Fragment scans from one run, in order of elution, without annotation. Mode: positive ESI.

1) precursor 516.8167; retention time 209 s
+++, > 50 % | 177.1103	133.0849	89.0583
++, 15–50 % | 221.1381	199.1233	155.0972	80.0542
+, ≤ 15 % | 265.1613	243.1493	124.0791

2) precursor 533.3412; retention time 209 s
+++, > 50 % | 531.2858	527.3089	188.1032	177.1129	133.0843	89.0582
++, 15–50 % | 527.8026	232.1311	166.0907	144.0777

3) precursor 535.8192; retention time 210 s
+++, > 50 % | 535.8126	527.3059	177.1107	133.0840	89.0591
++, 15–50 % | 516.3178	254.1401	210.1169	188.1013	144.0764

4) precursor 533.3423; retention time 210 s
+++, > 50 % | 527.3063	133.0840	89.0582
++, 15–50 % | 530.2730	254.1389	239.1219	221.1356	188.1008	177.1114	103.0387

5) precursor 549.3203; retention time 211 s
+++, > 50 % | 177.1115	133.0843	89.0585
++, 15–50 % | 221.1387	210.1149	199.1288	144.0786	87.0424
+, ≤ 15 % | 546.2877	254.1405

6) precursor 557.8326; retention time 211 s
+++, > 50 % | 549.3209	133.0838	89.0587
++, 15–50 % | 557.8275	549.8144	232.1294	210.1180	177.1121	166.0890	144.0777

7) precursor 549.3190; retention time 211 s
+++, > 50 % | 177.1100	133.0847	89.0584
++, 15–50 % | 232.1281	221.1382	210.1155	199.1241	188.1035	166.0893	144.0752

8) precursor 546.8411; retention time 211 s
+++, > 50 % | 545.2880	177.1115	133.0851	89.0580
++, 15–50 % | 243.1550	221.1343	188.1062	166.0901
+, ≤ 15 % | 265.1656	210.1162

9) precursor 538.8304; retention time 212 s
+++, > 50 % | 177.1106	133.0854	89.0589
++, 15–50 % | 243.1512	221.1370	155.0977
+, ≤ 15 % | 265.1689	199.1280	124.0807	87.0423

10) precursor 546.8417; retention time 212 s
+++, > 50 % | 133.0837	89.0578
++, 15–50 % | 545.2895	265.1650	254.1431	221.1391	199.1271	188.1029	177.1104	144.0782

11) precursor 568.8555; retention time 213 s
+++, > 50 % | 133.0849	89.0585
++, 15–50 % | 567.2986	232.1294	221.1359	177.1112	166.0896
+, ≤ 15 % | 568.8613	188.1029	144.0744

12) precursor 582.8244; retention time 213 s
+++, > 50 % | 582.8267
++, 15–50 % | 580.3389	579.8502	571.8351	571.3306	133.0845	89.0585
+, ≤ 15 % | 580.8505	254.1426	177.1123

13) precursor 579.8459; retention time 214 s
+++, > 50 % | 579.8467	133.0847	89.0581
++, 15–50 % | 571.8330	571.3373	569.3499	568.8541	254.1445	177.1138	166.0894

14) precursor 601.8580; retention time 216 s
+++, > 50 % | 601.8625	133.0829
++, 15–50 % | 593.8510	593.3481	177.1070	144.0747	89.0591
+, ≤ 15 % | 591.3706	232.1298	188.1035

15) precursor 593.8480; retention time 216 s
+++, > 50 % | 177.1113	133.0845	89.0581
++, 15–50 % | 254.1425	232.1268	221.1364	166.0887	144.0741	87.0442
+, ≤ 15 % | 276.1599

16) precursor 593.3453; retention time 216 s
+++, > 50 % | 133.0847	89.0585
++, 15–50 % | 232.1266	210.1189	188.1013	177.1112	144.0765	131.0677
+, ≤ 15 % | 309.1918	221.1388

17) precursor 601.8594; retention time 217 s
+++, > 50 % | 177.1118	133.0850	89.0585
++, 15–50 % | 601.8602	593.8522	593.3474	221.1374	199.1238	188.1058	87.0427

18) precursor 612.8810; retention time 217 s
+++, > 50 % | 611.3294	177.1123	133.0846	89.0586
++, 15–50 % | 612.8847	309.1950	221.1374	210.1129	188.1029	166.0913

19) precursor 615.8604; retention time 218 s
+++, > 50 % | 177.1110	133.0844	89.0582
++, 15–50 % | 612.8843	612.3265	254.1408	221.1385	188.1014	144.0790
+, ≤ 15 % | 210.1165

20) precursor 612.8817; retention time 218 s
+++, > 50 % | 177.1126	133.0842	89.0583
++, 15–50 % | 611.3223	221.1381	144.0743
+, ≤ 15 % | 254.1421	232.1256	155.1034	87.0432

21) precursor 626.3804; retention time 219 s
+++, > 50 % | 623.0298	177.1120	133.0859
++, 15–50 % | 624.0365	623.8685	265.1636	243.1528	221.1387	199.1264	89.0584

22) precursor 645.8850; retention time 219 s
+++, > 50 % | 645.8848	133.0843
++, 15–50 % | 643.9160	643.4199	637.8712	637.3784	177.1107	166.0875	89.0588
+, ≤ 15 % | 144.0766

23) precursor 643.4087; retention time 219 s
+++, > 50 % | 643.4171	177.1108	133.0847
++, 15–50 % | 641.3478	637.8883	637.3865	634.8922	254.1422	166.0926	89.0587

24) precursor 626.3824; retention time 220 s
+++, > 50 % | 623.0319
++, 15–50 % | 624.0356	177.1112	133.0851	89.0581
+, ≤ 15 % | 541.0162	289.9452	245.9376	221.1373	199.1272

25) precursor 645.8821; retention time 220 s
+++, > 50 % | 645.8876	177.1130	133.0846	89.0578
++, 15–50 % | 643.3995	635.4081	276.1530	221.1368	210.1193	155.0987

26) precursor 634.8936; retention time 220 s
+++, > 50 % | 177.1099	133.0842	89.0585
++, 15–50 % | 633.3409	265.1654	243.1488	221.1414	155.0972	124.0793	87.0424

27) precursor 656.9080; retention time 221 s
+++, > 50 % | 133.0843
++, 15–50 % | 656.9080	655.3569	243.1510	177.1121	89.0585
+, ≤ 15 % | 221.1345	210.1143	144.0771	134.0885

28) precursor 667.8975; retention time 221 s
+++, > 50 % | 667.9014
++, 15–50 % | 665.9245	665.4186	177.1075	133.0843	89.0574
+, ≤ 15 % | 661.3984	659.8919	657.4080	193.0540

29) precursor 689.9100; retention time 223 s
+++, > 50 % | 689.9146
++, 15–50 % | 687.9419	687.4381	681.9039	678.9091	309.1964	177.1107	144.0759	133.0842	89.0584

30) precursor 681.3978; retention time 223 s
+++, > 50 % | 177.1090	133.0858	89.0599
++, 15–50 % | 681.4012	678.9360	265.1618	254.1452	243.1502	232.1281	221.1379

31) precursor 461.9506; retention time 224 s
+++, > 50 % | 177.1111	133.0845	89.0582
++, 15–50 % | 199.1226	168.1087	155.0973	146.0949	124.0807	102.0664	80.0537

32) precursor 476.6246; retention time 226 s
+++, > 50 % | 177.1107	133.0856	89.0582
++, 15–50 % | 221.1363	199.1247	155.0985	124.0803	102.0663
+, ≤ 15 % | 265.1669	80.0529

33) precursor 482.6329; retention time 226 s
+++, > 50 % | 215.1267	133.0848	89.0580
++, 15–50 % | 188.1038	177.1113	144.0765	124.0786	102.0658	87.0415
+, ≤ 15 % | 221.1399

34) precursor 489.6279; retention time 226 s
+++, > 50 % | 177.1125	133.0842	89.0583
++, 15–50 % | 221.1348	210.1171	199.1233	146.0923	124.0809	102.0668	87.0430

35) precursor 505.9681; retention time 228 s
+++, > 50 % | 133.0849	124.0806	89.0585
++, 15–50 % | 199.1259	177.1105	155.0975	102.0674
+, ≤ 15 % | 503.2489	221.1393	188.1047

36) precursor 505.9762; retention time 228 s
+++, > 50 % | 177.1120	133.0844	89.0591
++, 15–50 % | 221.1370	155.0981	146.0932	124.0799
+, ≤ 15 % | 199.1285	188.1019	80.0546

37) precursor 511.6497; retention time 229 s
+++, > 50 % | 215.1274	177.1122	133.0857	89.0580
++, 15–50 % | 497.2939	479.2836	221.1378	155.0977	124.0817	80.0540

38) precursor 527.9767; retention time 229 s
+++, > 50 % | 215.1270	177.1097	133.0843	89.0585
++, 15–50 % | 221.1378	188.1011	185.1206	166.0893	124.0795	102.0680

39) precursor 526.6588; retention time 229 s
+++, > 50 % | 177.1102	133.0847	89.0580
++, 15–50 % | 215.1263	199.1271	185.1152	166.0874	155.0983	144.0742	102.0660

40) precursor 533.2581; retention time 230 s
+++, > 50 % | 533.2582
++, 15–50 % | 133.0848	89.0576
+, ≤ 15 % | 265.1669	232.1313	221.1371	210.1171	177.1088	166.0909	144.0770

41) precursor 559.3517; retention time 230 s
+++, > 50 % | 215.1273
++, 15–50 % | 559.3507	541.3217	523.3107	303.1781	259.1538
+, ≤ 15 % | 557.6457	216.1324	133.0836	89.0585

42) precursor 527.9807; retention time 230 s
+++, > 50 % | 215.1273	133.0850	89.0582
++, 15–50 % | 232.1312	210.1122	199.1219	188.1019	177.1108	166.0892	124.0802

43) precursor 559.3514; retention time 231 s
+++, > 50 % | 215.1269
++, 15–50 % | 541.3191	523.3122	216.1303	133.0855
+, ≤ 15 % | 559.3535	557.6465	557.3073	259.1522	89.0588

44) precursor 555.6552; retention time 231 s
+++, > 50 % | 215.1277
++, 15–50 % | 259.1539	216.1327	177.1117	133.0844	89.0580
+, ≤ 15 % | 541.3210	523.3077	303.1823	166.0901

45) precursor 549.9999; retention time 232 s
+++, > 50 % | 133.0846	89.0582
++, 15–50 % | 199.1261	177.1126	168.1063	144.0767	124.0811	102.0662	87.0427	80.0533

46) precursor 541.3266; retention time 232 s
+++, > 50 % | 215.1265	177.1116	89.0587
++, 15–50 % | 523.3121	133.0846
+, ≤ 15 % | 347.2043	243.1543	221.1372	199.1250	188.1010

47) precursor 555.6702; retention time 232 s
+++, > 50 % | 215.1267	133.0850
++, 15–50 % | 221.1364	177.1127	124.0790	89.0585	80.0534
+, ≤ 15 % | 210.1152	155.1016	146.0928

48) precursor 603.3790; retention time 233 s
+++, > 50 % | 215.1272
++, 15–50 % | 603.3749	259.1526
+, ≤ 15 % | 585.3477	568.3433	567.3410	303.1806	216.1317	133.0847	89.0591

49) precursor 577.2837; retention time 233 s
+++, > 50 % | 577.2841
++, 15–50 % | 221.1380	177.1128	133.0848	89.0584
+, ≤ 15 % | 265.1667	232.1270	188.1023	166.0905	144.0741

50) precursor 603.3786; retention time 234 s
+++, > 50 % | 215.1270
++, 15–50 % | 603.3771
+, ≤ 15 % | 585.3490	567.3363	347.2042	303.1784	259.1513	216.1303	133.0852	89.0575

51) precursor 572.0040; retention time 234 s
+++, > 50 % | 177.1115	133.0858	89.0587
++, 15–50 % | 221.1365	215.1274	210.1178	199.1273	188.1047	166.0888	144.0778

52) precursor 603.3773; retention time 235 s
+++, > 50 % | 215.1266
++, 15–50 % | 603.3782	601.6770	567.3375
+, ≤ 15 % | 585.3532	303.1806	259.1580	177.1109	133.0859	89.0581

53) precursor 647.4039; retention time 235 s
+++, > 50 % | 215.1269
++, 15–50 % | 647.4044	303.1796	259.1541
+, ≤ 15 % | 629.3726	611.3651	216.1295	197.1165	133.0857	89.0594

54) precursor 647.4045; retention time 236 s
+++, > 50 % | 215.1267
++, 15–50 % | 647.4065	259.1534
+, ≤ 15 % | 629.3716	347.2090	303.1772	216.1292	197.1146	133.0834	89.0594

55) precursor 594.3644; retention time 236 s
+++, > 50 % | 177.1103	133.0843	89.0579
++, 15–50 % | 243.1516	221.1393	199.1233	155.0969	146.0943	102.0648	87.0412

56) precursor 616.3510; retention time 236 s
+++, > 50 % | 215.1272	177.1104	133.0844	89.0598
++, 15–50 % | 616.3421	614.0175	540.0057	246.9206	102.0639	80.0536

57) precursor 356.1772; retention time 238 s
+++, > 50 % | 356.1789
++, 15–50 % | 354.1601	277.0992	271.1276	189.0430
+, ≤ 15 % | 329.8320	295.1135	233.0714	193.1369	167.1067

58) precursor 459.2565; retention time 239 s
+++, > 50 % | 459.2561
+, ≤ 15 % | 456.7626	390.0990	199.1367	144.9359	139.9920	133.0855	119.0841	89.0582	80.0552

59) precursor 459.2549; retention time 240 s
+++, > 50 % | 459.2558
+, ≤ 15 % | 457.1965	413.0467	401.2079	358.1749	348.1150	305.0364	178.1139	146.0944	115.0720

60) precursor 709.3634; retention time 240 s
+++, > 50 % | 709.3644
+, ≤ 15 % | 651.3533	647.2574	534.1979	358.8911	215.1252	186.1234	185.1149	133.0825	86.0978

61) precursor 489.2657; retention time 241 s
+++, > 50 % | 489.2667
+, ≤ 15 % | 301.0866	277.1557	177.1086	166.0908	144.0713	133.0839	124.0836	89.0564	81.0692

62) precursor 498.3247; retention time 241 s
+++, > 50 % | 199.1324
++, 15–50 % | 463.2913	200.1347	89.0594
+, ≤ 15 % | 498.3275	331.2096	221.1407	133.0842	131.0655	80.0564

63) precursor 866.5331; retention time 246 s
+++, > 50 % | 866.5390	215.1278
++, 15–50 % | 303.1842	89.0579
+, ≤ 15 % | 449.2798	259.1534	216.1328	177.1110	133.0838	87.0429

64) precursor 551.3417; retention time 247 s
+++, > 50 % | 199.1317
++, 15–50 % | 548.3112
+, ≤ 15 % | 287.1916	243.1532	200.1349	144.0749	89.0581

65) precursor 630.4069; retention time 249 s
+++, > 50 % | 630.4064	199.1324
++, 15–50 % | 200.1355
+, ≤ 15 % | 595.3676	241.9493	221.1354	177.1112	133.0861	109.0998	89.0581

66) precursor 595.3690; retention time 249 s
+++, > 50 % | 592.3384	199.1313
++, 15–50 % | 593.3438	200.1366	89.0580
+, ≤ 15 % | 243.1583	178.1144	177.1108	173.0787	133.0836

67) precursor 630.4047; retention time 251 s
+++, > 50 % | 630.4083	199.1319
++, 15–50 % | 133.0849	89.0587
+, ≤ 15 % | 595.3627	200.1365	177.1124	175.0939	159.0979	124.0807

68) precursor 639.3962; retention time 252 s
+++, > 50 % | 636.3672	199.1313
++, 15–50 % | 637.3699	200.1346	133.0835
+, ≤ 15 % | 635.3590	243.1574	225.1482	89.0596	87.0451

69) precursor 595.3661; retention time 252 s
+++, > 50 % | 199.1316
++, 15–50 % | 200.1354
+, ≤ 15 % | 592.3293	450.1722	375.2290	331.1836	289.2012	213.1565	133.0824	131.0645

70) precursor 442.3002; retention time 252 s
+++, > 50 % | 143.1053
++, 15–50 % | 442.3027	425.2709
+, ≤ 15 % | 426.2804	177.1069	144.1086	89.0575

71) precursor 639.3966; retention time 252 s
+++, > 50 % | 199.1324
++, 15–50 % | 636.3613
+, ≤ 15 % | 637.3690	637.3347	331.2102	243.1575	200.1360	177.1096	133.0868	89.0611

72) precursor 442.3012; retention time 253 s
+++, > 50 % | 143.1053
++, 15–50 % | 442.3023	425.2746
+, ≤ 15 % | 426.2829	133.0823

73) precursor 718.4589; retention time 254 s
+++, > 50 % | 718.4584	199.1328
++, 15–50 % | 200.1346
+, ≤ 15 % | 715.7925	684.4188	683.4280	177.1111	133.0824	89.0598

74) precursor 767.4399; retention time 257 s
+++, > 50 % | 767.4384
++, 15–50 % | 199.1319
+, ≤ 15 % | 765.4430	764.4588	764.3732	595.3442	331.2081	233.0693	211.1477	185.1415

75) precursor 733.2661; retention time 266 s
+++, > 50 % | 733.2639
++, 15–50 % | 89.0570
+, ≤ 15 % | 729.3753	673.1519	347.1470	239.0234	233.0697	213.1469	193.0475	133.0811

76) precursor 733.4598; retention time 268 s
+++, > 50 % | 143.1043
++, 15–50 % | 177.1163	89.0587
+, ≤ 15 % | 730.3840	531.8188	361.8477	349.1841	213.1453	144.1150	133.0843

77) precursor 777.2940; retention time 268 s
+++, > 50 % | 777.2943
++, 15–50 % | 143.1054	133.0850
+, ≤ 15 % | 774.8875	737.4720	720.1884	699.3323	525.1807	430.1238	259.1071

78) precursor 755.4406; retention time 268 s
+++, > 50 % | 755.4441
+, ≤ 15 % | 753.8862	752.4895	695.4131	681.6014	661.0566	385.0923	168.0983	166.0884	154.9914

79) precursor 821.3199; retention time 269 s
+++, > 50 % | 821.3242
+, ≤ 15 % | 817.3755	731.7392	328.1581	266.9507	219.0631	188.1120	143.1093	139.1081	133.0853

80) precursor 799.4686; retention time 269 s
+++, > 50 % | 799.4647
++, 15–50 % | 143.1071	89.0609
+, ≤ 15 % | 797.4852	796.5252	795.5189	701.3365	681.2864	429.1226	385.0964

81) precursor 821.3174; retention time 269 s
+++, > 50 % | 821.3210
++, 15–50 % | 817.3695	385.0874
+, ≤ 15 % | 748.3748	575.2644	553.1577	429.1179	351.1773	193.0491	149.0279

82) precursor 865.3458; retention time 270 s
+++, > 50 % | 865.3530
+, ≤ 15 % | 863.4470	862.4119	430.1235	429.1182	406.3257	375.0775	237.0734	193.0493	87.0463

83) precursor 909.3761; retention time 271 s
+++, > 50 % | 909.3787
++, 15–50 % | 905.4250
+, ≤ 15 % | 906.4402	906.0696	865.3537	793.3293	770.2613	430.1306	211.1479	205.1983

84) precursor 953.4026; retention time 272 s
+++, > 50 % | 953.3982
++, 15–50 % | 429.1295
+, ≤ 15 % | 950.4499	639.2793	522.9858	315.1089	263.2388	250.1345	168.1057	98.8790

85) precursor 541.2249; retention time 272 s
+++, > 50 % | 541.2258
++, 15–50 % | 481.1955
+, ≤ 15 % | 531.2589	503.2960	474.4048	299.1283	231.1353	224.1090	202.1169	190.1160

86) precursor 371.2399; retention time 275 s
+++, > 50 % | 371.2401
++, 15–50 % | 369.2242	369.1865	237.1447
+, ≤ 15 % | 243.9310	226.0474	178.1523	133.0787	125.1548	93.0670

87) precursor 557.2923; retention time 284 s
+++, > 50 % | 557.2921
+, ≤ 15 % | 555.2764	541.3951	505.8985	487.1989	399.1107	235.2102	233.1737	206.0284	131.0688

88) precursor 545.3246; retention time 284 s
+++, > 50 % | 545.3252
++, 15–50 % | 543.3077	117.0877
+, ≤ 15 % | 543.2705	505.8286	245.1525	243.0466	191.0956	134.0845	118.0914

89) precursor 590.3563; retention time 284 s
+++, > 50 % | 588.6650	587.3447	409.2528	364.9022	225.1869	151.0417
++, 15–50 % | 471.2177	467.2070	227.1428	156.1274

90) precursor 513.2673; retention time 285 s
+++, > 50 % | 513.2664
++, 15–50 % | 511.2320
+, ≤ 15 % | 481.7649	425.1575	319.1392	306.1443	278.6943	191.0975	189.0339	173.1343

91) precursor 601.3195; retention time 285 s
+++, > 50 % | 601.3235
+, ≤ 15 % | 599.2642	540.2516	437.2245	413.2210	342.1050	225.1806	140.9534	109.0640	89.0555

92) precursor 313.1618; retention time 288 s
+++, > 50 % | 313.1614
+, ≤ 15 % | 301.0194	296.9736	201.0541	176.1564	175.1547	152.1142	151.1139	133.0979	117.0979

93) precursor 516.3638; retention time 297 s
+++, > 50 % | 171.1372
++, 15–50 % | 514.3583	497.3318
+, ≤ 15 % | 498.3351	172.1405	133.0844

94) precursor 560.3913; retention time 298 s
+++, > 50 % | 171.1372
++, 15–50 % | 558.3846	541.3589
+, ≤ 15 % | 542.3599	172.1407	133.0847	89.0583

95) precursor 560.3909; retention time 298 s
+++, > 50 % | 171.1372
++, 15–50 % | 558.3851	541.3577
+, ≤ 15 % | 542.3617	172.1403	133.0849	89.0587

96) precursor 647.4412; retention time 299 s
+++, > 50 % | 171.1372
++, 15–50 % | 647.4420
+, ≤ 15 % | 630.4167	629.4108	172.1409	133.0850	89.0584

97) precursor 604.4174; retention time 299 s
+++, > 50 % | 171.1372
++, 15–50 % | 602.4111
+, ≤ 15 % | 586.3868	585.3855	172.1409	133.0846	89.0587

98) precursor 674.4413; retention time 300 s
+++, > 50 % | 171.1370
+, ≤ 15 % | 674.4422	177.1105	172.1404	133.0850	89.0583

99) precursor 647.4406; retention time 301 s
+++, > 50 % | 171.1373
++, 15–50 % | 647.4401
+, ≤ 15 % | 629.4118	172.1408	133.0849	89.0589

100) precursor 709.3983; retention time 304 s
+++, > 50 % | 709.4023
+, ≤ 15 % | 707.4019	667.2817	651.3911	613.4205	363.1633	199.1291	172.1416	171.1376	89.0582

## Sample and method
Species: Homo sapiens
Mass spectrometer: maXis impact HD
Sample: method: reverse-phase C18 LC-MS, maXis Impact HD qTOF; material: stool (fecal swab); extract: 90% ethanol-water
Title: American Gut Phase 1 - Metabolomics
Tags: human, stool, fecal, metabolome
Accession: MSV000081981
